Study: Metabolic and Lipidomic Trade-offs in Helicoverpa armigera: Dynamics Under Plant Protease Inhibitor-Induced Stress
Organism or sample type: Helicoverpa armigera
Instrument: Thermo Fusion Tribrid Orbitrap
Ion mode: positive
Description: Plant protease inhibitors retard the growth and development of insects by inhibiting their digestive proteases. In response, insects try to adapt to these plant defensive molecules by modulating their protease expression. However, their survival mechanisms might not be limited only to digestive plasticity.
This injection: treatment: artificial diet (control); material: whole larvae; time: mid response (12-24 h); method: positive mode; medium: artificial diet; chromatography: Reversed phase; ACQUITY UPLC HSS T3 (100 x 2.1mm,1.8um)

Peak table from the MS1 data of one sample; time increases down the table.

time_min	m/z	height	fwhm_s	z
2.73	330.363	6.4e4	11	-
2.76	355.284	4.9e5	21	1
2.76	522.257	3.0e5	21	-
2.76	590.427	1.4e5	11	-
2.76	678.297	1.3e5	14	-
2.76	1129.643	1.1e5	12	1
2.76	1021.525	7.3e4	5	-
2.76	1050.594	7.2e4	11	-
2.76	373.379	4.4e4	21	-
2.76	347.316	4.4e4	7	-
2.79	485.290	5.9e5	16	-
2.79	1058.654	2.2e5	11	1
2.79	397.306	1.4e5	16	1
2.79	542.348	1.1e5	9	-
2.79	352.319	7.8e4	16	-
2.79	817.631	6.1e4	12	-
2.82	509.280	7.1e5	14	1
2.82	395.277	6.3e5	12	1
2.82	506.421	4.5e5	13	1
2.82	539.320	4.4e5	11	1
2.82	860.540	3.5e5	13	1
2.82	507.272	2.5e5	11	-
2.82	411.251	2.1e5	12	1
2.82	546.280	1.6e5	21	-
2.82	555.293	1.4e5	11	-
2.82	523.246	1.4e5	12	1
2.82	525.254	1.4e5	12	1
2.82	632.456	1.2e5	12	-
2.82	453.270	1.1e5	27	-
2.82	546.401	9.4e4	13	-
2.82	499.327	8.2e4	7	-
2.82	373.295	7.7e4	16	-
2.82	308.230	6.3e4	16	-
2.82	333.263	5.8e4	7	-
2.82	330.319	5.7e4	11	-
2.82	627.300	5.1e4	12	-
2.85	531.335	4.4e5	14	1
2.85	379.248	2.1e5	13	1
2.85	530.322	1.7e5	14	-
2.85	401.230	1.5e5	18	1
2.85	518.341	1.4e5	29	-
2.85	316.285	1.3e5	21	-
2.85	805.515	1.1e5	9	-
2.85	326.378	1.0e5	11	-
2.85	568.338	9.9e4	23	-
2.85	417.204	8.7e4	14	-
2.85	307.311	7.0e4	22	-
2.85	600.281	6.2e4	20	-
2.85	355.368	4.9e4	23	-
2.88	279.232	7.3e5	21	1
2.88	353.266	6.5e5	11	1
2.88	319.225	1.1e5	14	-
2.88	369.240	8.0e4	13	-
2.88	299.258	7.3e4	27	-
2.88	261.221	7.0e4	52	-
2.88	445.289	6.8e4	30	-
2.88	409.194	6.7e4	20	-
2.88	502.374	6.4e4	23	-
2.88	423.286	4.4e4	7	-
2.88	424.306	4.3e4	9	-
2.91	328.285	7.6e5	14	1
2.91	297.243	5.4e5	22	1
2.91	300.326	4.2e5	14	1
2.91	313.274	2.7e5	18	-
2.91	789.988	1.9e5	9	1
2.91	341.207	1.6e5	14	1
2.91	272.259	1.6e5	11	-
2.91	535.368	8.5e4	20	-
2.91	772.600	7.7e4	13	-
2.91	467.302	7.1e4	27	-
2.91	287.222	6.0e4	32	-
2.91	202.078	5.8e4	13	-
2.91	314.269	4.3e4	25	-
2.94	1015.674	1.0e6	11	1
2.94	973.627	5.5e5	11	1
2.94	836.540	3.7e5	11	1
2.94	284.331	3.4e5	14	1
2.94	995.609	2.8e5	11	1
2.94	1017.591	1.9e5	13	-
2.94	496.306	1.8e5	11	-
2.94	496.380	1.6e5	13	-
2.94	825.670	1.6e5	13	1
2.94	534.356	1.6e5	11	-
2.94	496.375	1.4e5	18	-
2.94	374.259	1.4e5	13	1
2.94	465.144	8.8e4	20	-
2.94	790.491	8.8e4	13	2
2.94	281.248	8.2e4	27	-
2.94	1105.643	6.3e4	14	-
2.94	403.177	4.2e4	18	-
2.97	1037.656	7.8e5	13	1
2.97	478.330	6.2e5	14	1
2.97	765.989	3.9e5	11	2
2.97	497.321	2.9e5	13	-
2.97	327.337	2.7e5	16	1
2.97	781.644	2.0e5	11	1
2.97	982.631	1.4e5	14	1
2.97	641.499	1.2e5	14	-
2.97	1034.653	9.4e4	14	1
2.97	722.285	9.1e4	16	-
2.97	848.600	6.7e4	13	-
2.97	1016.125	6.7e4	9	2
2.97	805.644	6.1e4	11	-
2.97	458.348	5.0e4	18	-
2.97	415.426	4.7e4	25	-
2.97	320.288	4.7e4	25	-
3.00	400.379	1.1e6	22	1
3.00	496.324	1.0e6	11	1
3.00	777.989	2.9e5	13	2
3.00	303.217	2.2e5	14	1
3.00	1081.644	1.3e5	9	-
3.00	515.315	1.0e5	9	-
3.00	799.983	9.2e4	9	2
3.00	926.622	8.6e4	11	1
3.00	518.346	8.5e4	11	-
3.00	890.610	7.2e4	13	-
3.00	925.601	6.8e4	13	-
3.00	1014.158	6.5e4	7	-
3.00	716.268	6.4e4	13	-
3.00	767.956	5.7e4	9	-
3.00	314.277	5.6e4	20	-
3.00	648.280	5.3e4	18	-
3.00	993.591	4.4e4	9	-
3.03	586.310	8.8e5	16	1
3.03	496.313	4.2e5	14	1
3.03	851.686	2.5e5	9	1
3.03	1018.598	1.9e5	16	-
3.03	1004.612	1.8e5	14	1
3.03	476.276	1.2e5	14	-
3.03	580.293	1.0e5	18	-
3.03	576.281	9.6e4	16	-
3.03	602.284	7.7e4	14	-
3.03	338.342	6.8e4	23	-
3.03	555.354	6.7e4	29	2
3.03	875.686	6.3e4	9	-
3.03	811.983	6.0e4	9	-
3.03	378.335	5.3e4	14	-
3.03	437.267	5.0e4	13	-
3.06	654.297	1.7e5	14	1
3.06	325.199	1.1e5	16	-
3.06	390.358	5.1e4	14	-
3.06	347.220	4.9e4	9	-
3.09	356.339	1.2e5	11	-
3.09	539.241	1.0e5	23	1
3.09	501.286	9.3e4	22	-
3.09	924.604	8.9e4	9	-
3.09	356.363	8.8e4	13	-
3.09	1002.606	8.7e4	13	1
3.09	372.348	8.6e4	13	-
3.09	852.537	6.8e4	23	-
3.09	399.359	6.2e4	11	-
3.09	948.604	4.9e4	13	-
3.09	644.269	4.8e4	13	-
3.09	419.256	4.3e4	11	-
3.12	523.268	2.0e5	13	-
3.12	644.495	1.3e5	32	1
3.12	402.358	1.2e5	11	-
3.12	288.922	8.1e4	16	-
3.12	370.295	6.2e4	11	-
3.12	526.432	5.4e4	22	-
3.12	348.275	4.5e4	13	-
3.15	331.224	1.7e5	11	-
3.15	351.251	8.6e4	18	-
3.15	497.258	8.6e4	7	-
3.15	903.625	4.6e4	11	-
3.18	507.272	7.3e5	13	1
3.18	523.246	4.2e5	13	-
3.18	429.270	2.4e5	7	-
3.18	399.272	2.4e5	7	-
3.18	530.348	2.4e5	9	-
3.18	401.230	1.6e5	7	-
3.18	326.269	8.6e4	9	-
3.18	868.532	7.2e4	13	-
3.18	427.201	6.9e4	13	-
3.18	368.280	6.7e4	13	-
3.18	359.279	6.5e4	7	-
3.18	386.363	5.5e4	7	-
3.18	776.574	5.2e4	11	-
3.21	342.373	5.8e5	14	1
3.21	373.193	2.8e5	11	1
3.21	405.219	2.4e5	14	-
3.21	844.535	1.1e5	13	-
3.21	353.196	8.9e4	25	-
3.21	263.180	6.9e4	9	-
3.24	840.573	5.9e5	13	1
3.24	1063.672	4.4e5	7	1
3.24	928.637	4.4e5	13	1
3.24	680.313	3.6e5	7	-
3.24	999.642	3.5e5	13	1
3.24	600.469	3.0e5	16	-
3.24	830.555	2.8e5	39	-
3.24	1044.616	1.7e5	13	-
3.24	825.997	1.5e5	16	2
3.24	688.521	1.3e5	18	-
3.24	326.342	1.1e5	20	-
3.24	1107.658	9.3e4	16	-
3.27	522.326	1.1e6	18	-
3.27	522.320	7.2e5	16	-
3.27	792.004	6.6e5	9	2
3.27	522.399	6.4e5	16	-
3.27	328.321	4.8e5	20	1
3.27	1052.679	4.7e5	13	2
3.27	522.306	4.5e5	14	-
3.27	1133.674	4.1e5	14	1
3.27	839.006	4.0e5	14	2
3.27	1081.660	3.6e5	13	1
3.27	877.702	3.5e5	11	1
3.27	522.415	3.5e5	14	-
3.27	496.360	3.3e5	14	-
3.27	667.514	3.2e5	31	1
3.27	525.916	3.1e5	18	-
3.27	556.442	2.9e5	16	-
3.27	828.539	2.9e5	43	-
3.27	1042.186	2.4e5	13	2
3.27	872.999	2.1e5	14	-
3.27	846.550	2.1e5	38	1
3.27	1097.172	2.1e5	12	-
3.27	606.309	1.8e5	36	-
3.27	544.839	1.7e5	18	-
3.27	1021.624	1.6e5	18	1
3.30	523.335	1.0e6	16	-
3.30	1066.188	7.4e5	11	1
3.30	1054.691	4.6e5	11	2
3.30	518.831	3.0e5	18	-
3.30	353.353	2.9e5	21	-
3.30	1052.646	2.2e5	11	-
3.33	975.642	7.7e5	12	1
3.33	541.328	3.8e5	7	-
3.33	795.482	2.6e5	11	-
3.33	1031.655	2.1e5	11	2
3.33	802.505	1.7e5	11	-
3.33	1100.181	1.7e5	11	2
3.33	1090.149	1.6e5	12	-
3.33	831.558	1.6e5	32	-
3.33	1042.154	1.4e5	14	-
3.33	1123.643	1.0e5	30	-
3.36	1055.654	4.8e5	16	2
3.36	344.316	4.3e5	20	-
3.36	1034.629	2.9e5	7	1
3.36	997.624	2.8e5	18	1
3.36	522.406	2.8e5	9	-
3.36	523.328	2.7e5	18	-
3.36	512.415	2.6e5	29	1
3.36	522.290	2.1e5	12	-
3.36	783.988	1.9e5	12	2
3.36	522.481	1.4e5	18	-
3.36	1033.666	1.2e5	11	-
3.39	1044.661	5.6e5	12	2
3.39	1024.142	2.5e5	12	-
3.39	981.593	2.2e5	16	-
3.39	1010.631	1.3e5	9	1
3.39	518.266	1.2e5	25	-
3.42	1045.623	8.8e5	16	1
3.42	794.980	2.8e5	18	-
3.42	346.332	2.4e5	21	1
3.42	1042.646	2.1e5	14	2
3.42	1089.648	1.8e5	11	-
3.42	844.605	1.7e5	13	-
3.42	1053.148	1.6e5	11	-
3.42	1003.576	7.6e4	29	-
3.45	312.326	6.3e5	23	1
3.45	358.332	2.1e5	14	-
3.45	547.347	2.1e5	36	-
3.45	562.309	1.9e5	32	-
3.45	1046.123	1.9e5	23	-
3.45	1035.131	1.4e5	12	-
3.45	522.430	1.3e5	16	-
3.45	828.973	1.2e5	25	2
3.45	543.326	1.2e5	11	-
3.45	677.462	9.5e4	18	-
3.45	674.296	9.0e4	11	-
3.48	468.390	3.0e5	25	1
3.48	293.248	2.7e5	23	-
3.48	850.522	8.9e4	11	-
3.48	448.339	6.0e4	22	-
3.51	870.620	1.6e5	9	1
3.51	586.310	1.1e5	22	-
3.51	388.342	9.1e4	11	-
3.54	444.369	8.6e5	13	1
3.54	331.224	7.5e5	23	1
3.54	344.353	2.6e5	13	-
3.54	424.363	2.2e5	25	-
3.54	455.286	1.7e5	13	-
3.54	347.198	1.6e5	14	-
3.54	829.543	1.2e5	50	-
3.54	628.299	9.6e4	16	-
3.54	1031.704	7.4e4	22	-
3.54	461.287	6.1e4	9	-
3.54	310.310	4.8e4	16	-
3.57	954.653	4.8e5	14	1
3.57	890.624	1.9e5	14	-
3.57	449.278	1.6e5	14	-
3.57	602.297	1.5e5	29	-
3.57	354.300	1.4e5	23	-
3.57	566.394	1.2e5	23	-
3.57	843.618	1.1e5	7	-
3.57	291.232	1.0e5	23	-
3.57	482.325	9.6e4	7	-
3.57	844.534	8.6e4	29	-
3.57	456.380	8.6e4	18	-
3.57	286.274	8.0e4	13	-
3.60	522.312	2.0e5	9	-
3.60	917.587	1.6e5	13	-
3.60	544.362	1.4e5	16	-
3.60	910.641	1.2e5	13	1
3.60	912.606	1.1e5	14	-
3.60	337.274	5.1e4	22	-
3.63	1047.154	4.9e5	11	2
3.63	1003.608	1.2e5	14	-
3.63	786.479	1.1e5	16	2
3.63	1029.123	9.0e4	13	-
3.63	614.331	7.8e4	21	-
3.63	511.829	7.1e4	23	-
3.63	1003.126	4.5e4	13	-
3.66	351.180	6.2e5	16	1
3.66	524.272	3.8e5	43	1
3.66	467.279	3.6e5	16	1
3.66	342.373	2.9e5	14	-
3.66	1044.594	2.6e5	14	1
3.66	964.593	2.4e5	13	1
3.66	641.400	1.7e5	34	-
3.66	333.170	1.3e5	11	-
3.66	517.336	1.3e5	41	-
3.66	363.311	1.1e5	31	-
3.66	986.574	1.0e5	11	-
3.66	319.191	9.8e4	9	-
3.66	742.284	9.4e4	20	-
3.66	202.078	9.1e4	11	-
3.66	1113.610	8.6e4	20	-
3.66	1081.148	8.3e4	13	-
3.66	425.367	6.5e4	27	-
3.66	522.418	6.1e4	16	-
3.66	1091.703	5.9e4	11	-
3.66	407.337	5.4e4	20	-
3.66	469.394	5.0e4	16	-
3.69	991.556	6.5e5	14	-
3.69	1007.530	4.4e5	14	1
3.69	462.298	4.3e5	14	1
3.69	986.600	2.9e5	14	1
3.69	980.623	2.0e5	18	1
3.69	485.311	1.8e5	14	-
3.69	456.406	1.4e5	13	1
3.69	918.591	1.3e5	14	-
3.69	502.339	1.3e5	13	-
3.69	368.352	1.3e5	13	1
3.69	485.307	1.3e5	16	-
3.69	748.301	1.2e5	34	-
3.69	1037.623	1.1e5	14	-
3.69	335.185	8.7e4	14	-
3.69	660.248	8.4e4	40	-
3.69	564.261	7.8e4	13	-
3.69	681.316	7.7e4	25	-
3.69	1026.631	6.6e4	13	-
3.72	570.353	4.3e5	13	1
3.72	1002.606	1.4e5	23	-
3.72	1096.608	9.0e4	16	-
3.72	506.329	6.1e4	25	-
3.75	640.396	3.9e5	36	-
3.75	354.337	3.2e5	27	1
3.75	525.243	3.1e5	41	1
3.75	330.300	1.9e5	12	1
3.75	592.261	1.5e5	38	-
3.75	564.332	9.1e4	16	-
3.78	540.247	4.9e4	13	-
3.78	738.272	4.6e4	14	-
3.78	850.521	4.3e4	13	-
3.81	690.458	1.5e5	13	1
3.81	695.414	1.2e5	16	-
3.81	372.347	9.5e4	41	-
3.81	539.371	8.9e4	14	-
3.81	826.524	8.5e4	43	-
3.81	506.421	7.6e4	14	-
3.81	728.236	6.6e4	14	-
3.81	548.311	6.4e4	9	-
3.81	543.326	5.3e4	9	-
3.81	385.154	5.1e4	7	-
3.81	706.454	4.5e4	9	-
3.81	506.330	4.2e4	11	-
3.84	842.589	5.1e5	11	1
3.84	532.338	4.6e5	14	1
3.84	346.272	2.3e5	14	1
3.84	864.572	1.2e5	11	1
3.84	1016.621	7.8e4	11	1
3.84	994.639	7.2e4	13	-
3.84	830.589	7.0e4	7	-
3.84	711.388	5.7e4	12	-
3.84	412.426	4.5e4	27	-
3.87	343.222	1.3e5	14	1
3.87	380.337	7.7e4	30	-
3.87	321.326	5.9e4	23	-
3.90	452.374	1.8e5	16	1
3.90	522.320	7.7e4	9	-
3.90	411.209	6.1e4	18	-
3.90	432.405	5.7e4	18	-
3.90	479.197	4.7e4	16	-
3.93	445.288	6.5e4	52	-
3.96	320.288	5.7e4	33	-
3.99	480.337	2.1e5	15	1
3.99	336.311	6.5e4	24	-
3.99	312.165	4.7e4	76	-
